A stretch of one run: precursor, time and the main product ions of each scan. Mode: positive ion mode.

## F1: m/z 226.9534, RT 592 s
90.9781 100
91.9817 8
97.1007 4
103.1208 2
107.0974 2
158.9653 89
159.9662 4
160.9671 3
175.1516 5
184.0945 5
184.2052 4
186.9925 4
226.9530 22

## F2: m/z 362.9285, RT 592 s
89.0620 5
90.0640 3
90.9766 31
91.9837 5
158.9644 33
159.9628 4
203.0904 5
204.0246 4
224.7938 3
226.9529 100
227.9570 7
228.9537 3
229.7623 3
230.0594 7
231.0644 4
232.0595 5
240.0587 8
242.0482 4
282.7224 4
294.9310 3
297.2366 4
361.1758 6

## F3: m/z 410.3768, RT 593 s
100.0717 16
109.1004 15
139.1472 14
167.1768 14
175.1543 15
199.1925 15
207.1796 16
207.2095 16
238.2499 13
239.2310 14
250.2236 14
264.2253 16
280.2682 16
333.3233 21
338.3461 21
348.3296 42
350.3390 24
358.3030 15
376.3183 100
377.3282 20
393.3407 33
408.2798 16

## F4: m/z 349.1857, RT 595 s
97.0662 6
111.1238 10
123.1146 10
128.1108 6
175.1565 8
179.0072 4
179.1803 4
191.8622 7
193.1960 4
216.0477 6
230.0535 9
242.0552 4
260.8902 5
299.8942 1
304.2698 6
321.3148 7
322.3466 7
329.2148 3
335.0069 3
347.1801 10
349.1854 100

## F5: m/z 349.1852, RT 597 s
82.9458 7
153.1181 6
197.1267 6
210.1812 8
216.0528 7
218.8997 4
220.9243 6
230.0689 12
240.9163 6
242.0482 6
274.0214 10
274.8324 4
274.8951 4
277.2562 6
281.9025 8
288.9151 5
303.3219 8
321.3067 4
327.9042 5
334.3286 6
347.1650 6
349.1841 100

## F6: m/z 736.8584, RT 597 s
90.9774 33
96.9228 28
106.9506 27
158.9635 36
226.9494 42
310.9076 36
342.2203 28
492.8832 29
605.9293 28
666.8416 27
698.4683 45
698.9926 100
699.4930 67
699.9984 27
701.3832 37
712.4624 35
714.9294 29
716.6918 30
716.9849 35
726.9097 43
729.3478 33
734.9348 27

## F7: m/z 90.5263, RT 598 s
78.9964 11
79.0168 84
79.0769 5
79.8682 4
88.0053 21
88.0233 100
88.1137 5
89.0015 11
89.0240 10

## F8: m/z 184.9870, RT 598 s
84.9599 21
99.9694 32
101.9474 13
116.9716 14
117.9789 51
119.9723 24
125.9665 14
125.9869 33
127.9763 40
140.9930 12
141.0168 15
143.9612 100
143.9968 37
145.9516 13
161.9709 90
162.0078 16
163.9660 18
167.0088 13
172.9610 14
179.9790 38
180.0054 12
181.0228 13

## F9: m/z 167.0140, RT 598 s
84.9602 61
85.9618 4
95.0820 5
102.9663 7
108.9045 6
120.9797 5
125.9863 100
126.9750 5
126.9880 16
127.9933 5
129.9892 5
134.9933 13
141.9922 5
143.9967 50
145.0067 6
145.9971 6
146.0332 7
148.9578 6
153.0022 11
161.9602 6
162.0028 12
167.0139 5

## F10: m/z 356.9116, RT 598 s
90.9760 21
135.0014 21
158.9200 26
176.8988 18
184.9858 17
204.8830 19
220.9313 100
221.9321 24
288.8679 18
288.9231 64
289.9208 17
290.9214 20
293.8949 18
299.1288 22
309.9239 37
312.8725 19
324.9236 23
328.8709 24
334.9222 18
336.7276 17
354.9089 17
355.2704 24

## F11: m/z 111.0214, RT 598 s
79.0171 34
88.0054 90
88.0224 32
89.0052 25
90.0088 17
91.0313 20
95.9437 17
97.0086 100
97.0250 34
97.9562 28
99.0128 22
100.0145 55
100.0354 22
100.0927 14
100.9631 15
101.0051 20
105.9998 25
106.0183 19
107.0167 19
109.0182 90
111.0196 20

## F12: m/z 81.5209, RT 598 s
77.7200 18
79.0182 100
79.5185 20
79.6443 5
80.0159 25

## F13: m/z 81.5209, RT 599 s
79.0180 100
79.3038 3
79.4403 6
79.5201 9
79.7937 5

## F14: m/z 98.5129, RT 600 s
78.0009 12
79.0015 11
79.0196 21
82.0114 7
82.9958 17
86.0079 10
87.0043 100
88.0033 21
88.0237 60
90.0077 8
91.0047 8
94.9394 8
95.0122 8
96.0099 16
96.9973 10
97.0113 10

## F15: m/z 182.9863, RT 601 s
84.9591 7
90.9478 9
97.9686 80
99.9697 7
113.9640 24
114.9640 7
116.9713 6
125.9638 6
125.9893 6
132.9673 7
133.9596 7
139.9859 8
140.9967 6
141.9594 100
143.9564 8
151.9825 6
159.9688 82
160.9777 12
163.9392 13
165.0649 7
177.9836 17
178.9828 7

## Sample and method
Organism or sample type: Homo sapiens
Instrument: maXis
Material: hand skin swab
Extract: ethanol-water (1:1)
Time: 4 months after first collection (Time2)
Method: maXis Impact, ESI positive
Data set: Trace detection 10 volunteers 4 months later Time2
